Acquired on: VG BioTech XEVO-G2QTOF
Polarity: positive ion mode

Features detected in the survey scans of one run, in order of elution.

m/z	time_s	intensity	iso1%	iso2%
110.019	253	3.4e2	-	-
163.111	253	2.7e2	-	-
503.258	253	2.7e2	-	-
654.267	253	1.6e2	-	-
249.144	253	1.4e2	-	-
509.170	254	1.5e2	-	-
610.190	254	1.4e2	-	-
171.146	254	1.3e2	-	-
652.248	255	3.4e2	-	-
620.221	255	2.9e2	-	-
672.261	255	1.9e2	-	-
577.158	255	1.2e2	-	-
630.206	256	4.8e2	-	-
705.227	256	4.4e2	-	-
509.194	256	1.8e2	-	-
465.190	258	4.4e2	-	-
193.161	258	4.3e2	-	-
455.190	258	3.6e2	-	-
527.192	258	1.7e2	-	-
418.165	258	1.7e2	-	-
177.053	259	4.6e2	-	-
529.205	259	4.1e2	-	-
618.249	259	2.2e2	-	-
538.212	259	2.1e2	-	-
135.114	259	1.8e2	-	-
707.253	259	1.4e2	-	-
265.109	260	5.1e2	-	-
163.037	260	3.9e2	-	-
417.154	260	3.1e2	-	-
668.246	260	2.9e2	-	-
177.057	260	2.8e2	-	-
496.295	260	2.4e2	-	-
420.174	260	1.4e2	-	-
576.248	260	1.2e2	-	-
376.287	261	3.5e2	-	-
153.126	261	1.9e2	-	-
171.991	261	1.3e2	-	-
775.285	262	4.4e2	58	-
869.346	262	3.3e2	-	-
673.237	262	1.6e2	-	-
653.240	262	1.2e2	-	-
355.100	263	2.7e2	-	-
455.250	263	2.1e2	-	-
837.285	263	1.9e2	-	-
483.248	263	1.2e2	-	-
580.196	264	4.0e2	-	-
325.108	264	2.1e2	-	-
576.282	264	1.9e2	-	-
141.092	264	1.2e2	-	-
852.276	266	4.5e2	45	-
1078.407	266	4.2e2	-	-
251.135	266	3.0e2	-	-
163.147	267	4.1e2	-	-
592.283	267	2.3e2	-	-
662.239	267	2.2e2	-	-
620.258	268	3.6e2	-	-
607.279	268	2.7e2	-	-
233.152	268	2.1e2	-	-
606.285	270	3.3e2	-	-
583.208	270	2.0e2	-	-
664.203	271	4.5e2	-	-
273.077	271	2.2e2	-	-
588.243	271	2.1e2	-	-
223.129	271	1.4e2	-	-
643.167	273	3.7e2	-	-
135.079	273	3.7e2	-	-
648.283	273	3.3e2	-	-
164.037	273	2.2e2	-	-
135.116	273	2.0e2	-	-
607.255	273	1.9e2	-	-
528.202	273	1.9e2	-	-
778.253	274	4.8e2	-	-
745.213	274	2.3e2	-	-
121.099	274	1.6e2	-	-
631.168	274	1.6e2	-	-
287.055	276	5.0e2	-	-
664.214	276	4.9e2	-	-
130.966	276	3.5e2	-	-
546.213	276	2.8e2	-	-
680.251	276	2.6e2	-	-
301.066	276	5.3e2	-	-
111.020	276	3.2e2	-	-
163.110	276	3.1e2	-	-
251.163	276	1.4e2	-	-
163.039	277	5.0e2	-	-
339.251	277	2.3e2	-	-
694.240	277	1.6e2	-	-
564.190	277	1.5e2	-	-
588.254	278	4.5e2	-	-
563.195	278	3.9e2	-	-
665.380	278	3.3e2	-	-
576.266	278	2.6e2	-	-
608.286	278	2.0e2	-	-
130.049	278	1.7e2	-	-
143.038	278	1.6e2	-	-
777.259	278	4.1e2	-	-
608.303	278	3.7e2	-	-
660.240	278	2.9e2	-	-
205.119	278	2.7e2	-	-
589.267	278	2.5e2	-	-
622.245	278	2.0e2	-	-
689.245	278	1.9e2	-	-
501.193	278	1.3e2	-	-
339.103	279	4.3e2	-	-
233.115	279	3.1e2	-	-
466.189	279	2.2e2	-	-
401.174	279	2.2e2	-	-
127.040	279	1.6e2	-	-
239.161	279	1.5e2	-	-
519.203	279	1.4e2	-	-
201.164	280	2.7e2	-	-
137.059	280	1.4e2	-	-
646.271	282	5.0e2	26	-
642.239	282	2.3e2	-	-
535.211	282	1.7e2	-	-
481.228	282	1.6e2	-	-
618.252	282	1.3e2	-	-
630.271	283	4.4e2	-	-
661.238	283	3.1e2	-	-
621.271	283	2.6e2	-	-
628.254	283	2.5e2	-	-
197.113	283	1.4e2	-	-
235.174	283	1.2e2	-	-
627.171	284	5.1e2	-	-
664.288	284	4.7e2	-	-
137.093	284	3.1e2	-	-
219.173	284	2.9e2	-	-
647.263	284	2.1e2	-	-
192.143	284	1.6e2	-	-
133.100	285	5.1e2	-	-
648.291	285	3.9e2	-	-
251.168	286	1.4e2	-	-
159.117	286	1.2e2	-	-
706.213	287	1.9e2	-	-
603.260	287	1.4e2	-	-
661.263	290	5.1e2	-	-
433.108	290	4.5e2	-	-
102.013	290	1.3e2	-	-
678.247	291	4.9e2	-	-
112.018	291	1.4e2	-	-
511.203	292	2.6e2	-	-
153.127	292	1.7e2	-	-
128.950	292	1.7e2	-	-
130.006	292	1.6e2	-	-
653.232	292	1.4e2	-	-
195.064	292	1.2e2	-	-
501.208	293	5.3e2	-	-
592.292	293	3.0e2	-	-
186.955	293	1.9e2	-	-
143.038	295	1.6e2	-	-
539.355	295	1.4e2	-	-
149.130	297	2.8e2	-	-
325.109	297	2.0e2	-	-
145.050	297	1.9e2	-	-
309.238	297	1.7e2	-	-
839.335	297	1.6e2	-	-
195.135	297	1.4e2	-	-
188.959	297	1.2e2	-	-
641.244	298	3.1e2	-	-
193.158	298	2.1e2	-	-
628.235	298	1.2e2	-	-
125.095	298	1.2e2	-	-
417.153	300	5.0e2	-	-
629.181	300	4.9e2	-	-
175.144	300	2.5e2	-	-
459.207	300	1.9e2	-	-
499.193	300	1.7e2	-	-
339.107	300	1.6e2	-	-
219.169	300	1.6e2	-	-
355.100	300	1.4e2	-	-
1171.365	301	5.0e2	-	-
147.114	301	1.8e2	-	-
173.134	301	1.5e2	-	-
201.162	302	5.1e2	-	-
465.192	302	3.1e2	-	-
439.181	302	2.7e2	-	-
181.121	302	2.2e2	-	-
1053.369	302	2.1e2	-	-
109.099	302	1.5e2	-	-
321.242	305	4.6e2	-	-
453.259	305	3.0e2	-	-
595.194	306	5.0e2	-	-
249.148	306	2.7e2	-	-
515.231	306	2.4e2	-	-
221.150	306	1.3e2	-	-
137.058	306	1.2e2	-	-
203.180	306	1.2e2	-	-
457.335	307	2.9e2	-	-
450.107	307	1.4e2	-	-
463.177	308	5.1e2	-	-
1140.396	308	2.9e2	-	-
505.337	308	2.6e2	-	-
515.215	308	1.4e2	-	-
289.253	310	3.2e2	-	-
482.174	310	2.7e2	-	-
1019.365	310	2.5e2	-	-
325.275	310	1.8e2	-	-
550.219	310	1.7e2	-	-
303.225	313	2.2e2	-	-
549.166	313	1.6e2	-	-
